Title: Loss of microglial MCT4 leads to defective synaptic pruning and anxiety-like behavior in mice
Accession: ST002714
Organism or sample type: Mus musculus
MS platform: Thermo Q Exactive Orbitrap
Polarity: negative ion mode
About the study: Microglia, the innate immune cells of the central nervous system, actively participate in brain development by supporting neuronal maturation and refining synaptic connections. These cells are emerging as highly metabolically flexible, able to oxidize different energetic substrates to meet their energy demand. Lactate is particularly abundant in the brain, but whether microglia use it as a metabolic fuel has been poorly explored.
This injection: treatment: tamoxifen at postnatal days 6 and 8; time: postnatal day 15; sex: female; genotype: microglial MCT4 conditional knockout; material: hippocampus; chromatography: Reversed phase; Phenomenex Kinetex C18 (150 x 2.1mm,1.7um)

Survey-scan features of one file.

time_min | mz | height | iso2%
0.37 | 199.918 | 3.9e3 | -
0.37 | 153.054 | 2.7e3 | -
0.37 | 159.040 | 2.5e3 | -
0.37 | 170.081 | 2.4e3 | -
0.38 | 289.945 | 2.9e3 | -
0.38 | 256.910 | 2.6e3 | -
0.39 | 145.061 | 3.1e3 | -
0.40 | 80.000 | 5.3e3 | -
0.40 | 200.968 | 4.1e3 | -
0.41 | 161.912 | 3.8e3 | -
0.41 | 303.960 | 2.7e3 | -
0.42 | 134.972 | 6.9e4 | -
0.42 | 198.900 | 5.6e3 | -
0.42 | 91.920 | 3.6e3 | -
0.42 | 293.891 | 3.0e3 | -
0.43 | 94.982 | 7.2e3 | -
0.43 | 200.910 | 3.7e3 | -
0.43 | 130.982 | 3.4e3 | -
0.43 | 190.929 | 3.1e3 | -
0.43 | 184.895 | 3.0e3 | -
0.43 | 279.906 | 2.7e3 | -
0.43 | 78.965 | 2.5e3 | -
0.43 | 233.867 | 3.9e3 | -
0.44 | 102.054 | 3.7e3 | -
0.44 | 106.013 | 3.7e3 | -
0.45 | 238.912 | 3.1e3 | -
0.46 | 194.981 | 4.2e3 | -
0.46 | 200.985 | 3.2e3 | -
0.46 | 191.983 | 3.0e3 | -
0.46 | 136.014 | 2.5e3 | -
0.47 | 178.932 | 5.2e3 | -
0.47 | 299.006 | 3.9e3 | -
0.47 | 167.019 | 3.8e3 | -
0.47 | 158.977 | 3.8e3 | -
0.47 | 214.948 | 3.6e3 | -
0.47 | 100.022 | 3.5e3 | -
0.47 | 214.896 | 3.4e3 | -
0.47 | 102.932 | 2.9e3 | -
0.48 | 140.985 | 9.3e4 | -
0.48 | 84.989 | 7.7e4 | -
0.48 | 187.009 | 2.1e4 | -
0.48 | 196.943 | 1.9e4 | -
0.48 | 172.993 | 1.3e4 | -
0.48 | 159.014 | 7.1e3 | -
0.48 | 242.979 | 6.5e3 | -
0.48 | 121.940 | 6.2e3 | -
0.48 | 236.991 | 6.0e3 | -
0.48 | 134.959 | 4.9e3 | -
0.48 | 274.883 | 4.7e3 | -
0.48 | 189.979 | 4.4e3 | -
0.48 | 213.934 | 4.2e3 | -
0.48 | 162.954 | 3.2e3 | -
0.48 | 114.935 | 3.0e3 | -
0.48 | 213.149 | 2.6e3 | -
0.49 | 132.981 | 5.0e4 | -
0.49 | 172.885 | 5.9e3 | -
0.49 | 206.979 | 5.4e3 | -
0.49 | 152.970 | 4.9e3 | -
0.49 | 208.960 | 4.9e3 | -
0.49 | 193.926 | 4.8e3 | -
0.49 | 93.945 | 4.5e3 | -
0.49 | 108.922 | 4.5e3 | -
0.49 | 112.014 | 3.8e3 | -
0.49 | 96.044 | 3.3e3 | -
0.49 | 174.991 | 9.1e4 | -
0.49 | 146.960 | 7.6e4 | -
0.49 | 118.965 | 4.7e4 | -
0.49 | 201.025 | 3.3e4 | -
0.49 | 238.954 | 2.1e4 | -
0.49 | 224.938 | 1.5e4 | -
0.49 | 132.943 | 1.1e4 | -
0.49 | 252.969 | 1.1e4 | -
0.49 | 222.976 | 1.0e4 | -
0.49 | 228.964 | 8.3e3 | -
0.49 | 144.998 | 7.2e3 | -
0.49 | 270.975 | 5.8e3 | -
0.49 | 114.055 | 3.3e3 | -
0.50 | 96.959 | 7.2e4 | -
0.50 | 85.003 | 6.2e4 | -
0.50 | 342.044 | 5.8e4 | -
0.51 | 216.051 | 7.0e4 | -
0.51 | 370.056 | 4.5e4 | -
0.51 | 240.051 | 2.9e4 | -
0.51 | 172.060 | 2.1e4 | -
0.52 | 353.004 | 4.8e4 | -
0.52 | 289.067 | 4.2e4 | -
0.52 | 200.055 | 4.2e4 | -
0.52 | 229.998 | 4.1e4 | -
0.52 | 201.561 | 3.5e4 | -
0.52 | 128.526 | 2.5e4 | -
0.52 | 257.993 | 9.0e4 | -
0.52 | 289.981 | 5.6e4 | -
0.52 | 242.027 | 5.5e4 | -
0.52 | 175.997 | 5.4e4 | -
0.52 | 478.131 | 5.0e4 | -
0.52 | 290.979 | 4.9e4 | -
0.52 | 401.050 | 4.5e4 | -
0.52 | 500.113 | 4.2e4 | -
0.52 | 276.963 | 3.8e4 | -
0.52 | 376.042 | 3.6e4 | -
0.52 | 587.029 | 3.0e4 | -
0.52 | 244.046 | 2.2e4 | -
0.52 | 231.031 | 2.1e4 | -
0.53 | 324.050 | 9.4e4 | -
0.53 | 387.035 | 9.0e4 | -
0.53 | 562.083 | 7.9e4 | -
0.53 | 112.039 | 7.9e4 | -
0.53 | 247.057 | 7.1e4 | -
0.53 | 231.061 | 6.6e4 | -
0.53 | 99.007 | 6.4e4 | -
0.53 | 330.044 | 6.1e4 | -
0.53 | 336.050 | 5.7e4 | -
0.53 | 256.043 | 5.6e4 | -
0.53 | 462.066 | 5.5e4 | -
0.53 | 271.971 | 5.1e4 | -
0.53 | 604.069 | 4.8e4 | -
0.53 | 281.045 | 4.8e4 | -
0.53 | 236.023 | 4.3e4 | -
0.53 | 232.939 | 4.2e4 | -
0.53 | 333.527 | 4.2e4 | -
0.53 | 405.008 | 4.2e4 | -
0.53 | 406.006 | 3.9e4 | -
0.53 | 302.099 | 3.8e4 | -
0.53 | 402.994 | 3.7e4 | -
0.53 | 306.040 | 3.7e4 | -
0.53 | 182.996 | 3.1e4 | -
0.53 | 293.990 | 3.1e4 | -
0.53 | 628.055 | 3.0e4 | -
0.53 | 99.044 | 3.0e4 | -
0.53 | 275.017 | 3.0e4 | -
0.53 | 536.068 | 2.9e4 | -
0.53 | 291.977 | 2.8e4 | -
0.53 | 588.074 | 2.6e4 | -
0.53 | 205.035 | 2.5e4 | -
0.53 | 194.996 | 2.4e4 | -
0.53 | 167.521 | 2.2e4 | -
0.53 | 202.071 | 2.2e4 | -
0.53 | 155.045 | 2.1e4 | -
0.53 | 159.984 | 2.0e4 | -
0.53 | 224.023 | 1.8e4 | -
0.53 | 243.062 | 1.7e4 | -
0.53 | 240.018 | 1.6e4 | -
0.54 | 306.066 | 9.1e4 | -
0.54 | 184.985 | 9.0e4 | -
0.54 | 278.528 | 7.6e4 | -
0.54 | 145.049 | 7.4e4 | -
0.54 | 421.987 | 7.3e4 | -
0.54 | 317.098 | 5.5e4 | -
0.54 | 131.034 | 4.9e4 | -
0.54 | 210.028 | 4.4e4 | -
0.54 | 98.954 | 3.8e4 | -
0.54 | 309.039 | 2.7e4 | -
0.54 | 151.526 | 2.6e4 | -
0.54 | 535.035 | 2.3e4 | -
0.54 | 352.045 | 2.3e4 | -
0.54 | 563.112 | 2.2e4 | -
0.54 | 353.029 | 1.8e4 | -
0.54 | 497.092 | 8.7e4 | -
0.54 | 246.939 | 5.9e4 | -
0.54 | 308.956 | 4.5e4 | -
0.54 | 268.916 | 3.5e4 | -
0.54 | 248.934 | 3.1e4 | -
0.54 | 236.976 | 1.4e4 | -
0.55 | 243.027 | 6.5e4 | -
0.55 | 103.002 | 5.7e4 | -
0.55 | 307.958 | 4.6e4 | -
0.55 | 489.041 | 4.4e4 | -
0.55 | 202.949 | 3.7e4 | -
0.55 | 386.033 | 2.7e4 | -
0.55 | 270.073 | 2.6e4 | -
0.55 | 519.052 | 2.2e4 | -
0.55 | 258.073 | 2.2e4 | -
0.55 | 382.100 | 2.2e4 | -
0.55 | 382.550 | 8.6e4 | -
0.55 | 577.058 | 7.6e4 | -
0.55 | 111.018 | 6.7e4 | -
0.55 | 387.009 | 5.1e4 | -
0.55 | 280.022 | 4.6e4 | -
0.55 | 553.047 | 4.6e4 | -
0.55 | 199.000 | 4.4e4 | -
0.55 | 459.031 | 4.3e4 | -
0.55 | 230.990 | 4.2e4 | -
0.55 | 670.090 | 3.7e4 | -
0.55 | 417.020 | 2.8e4 | -
0.56 | 412.882 | 9.1e4 | -
0.56 | 208.961 | 7.1e4 | -
0.56 | 402.037 | 7.1e4 | -
0.56 | 466.998 | 6.0e4 | -
0.56 | 424.965 | 5.8e4 | -
0.56 | 80.962 | 5.2e4 | -
0.56 | 197.894 | 4.2e4 | -
0.56 | 261.038 | 3.2e4 | -
0.56 | 572.079 | 3.0e4 | -
0.56 | 302.045 | 2.4e4 | -
0.56 | 138.979 | 9.1e4 | -
0.56 | 558.004 | 8.7e4 | -
0.56 | 251.989 | 7.9e4 | -
0.56 | 371.014 | 7.7e4 | -
0.56 | 196.950 | 7.6e4 | -
0.56 | 373.101 | 5.8e4 | -
